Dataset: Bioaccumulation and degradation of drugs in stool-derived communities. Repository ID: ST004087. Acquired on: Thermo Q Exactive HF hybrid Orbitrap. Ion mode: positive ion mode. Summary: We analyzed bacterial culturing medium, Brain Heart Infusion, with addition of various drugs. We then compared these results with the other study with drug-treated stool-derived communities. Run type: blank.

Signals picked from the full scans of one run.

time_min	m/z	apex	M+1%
1.10	157.086	3.9e4	-
1.11	197.167	5.5e4	-
1.11	161.092	5.5e4	-
1.11	308.207	5.3e4	-
1.11	433.242	4.8e4	-
1.11	218.111	4.7e4	-
1.11	220.178	3.6e4	-
1.12	203.126	5.8e4	-
1.12	177.149	5.3e4	-
1.12	105.070	5.0e4	-
1.12	164.143	5.0e4	-
1.12	125.060	4.8e4	-
1.12	194.147	4.1e4	-
1.12	232.989	4.0e4	-
1.13	102.131	1.2e5	-
1.13	124.081	5.8e4	-
1.13	178.036	5.1e4	-
1.13	237.149	4.9e4	-
1.13	567.574	4.1e4	-
1.13	274.165	3.8e4	-
1.13	189.142	2.7e5	-
1.13	246.243	6.8e4	-
1.13	125.096	6.5e4	-
1.13	213.185	5.7e4	-
1.13	594.601	4.9e4	-
1.13	278.160	3.6e4	-
1.14	214.030	7.8e4	-
1.14	240.131	4.7e4	-
1.14	177.112	4.5e4	-
1.14	482.405	4.3e4	-
1.14	328.285	4.3e4	-
1.14	537.166	4.1e4	-
1.14	268.104	4.1e4	-
1.15	208.154	1.7e5	-
1.15	143.126	5.9e4	-
1.15	249.185	5.7e4	-
1.15	171.099	5.2e4	-
1.15	214.101	1.4e5	-
1.15	77.039	1.1e5	-
1.15	237.185	5.4e4	-
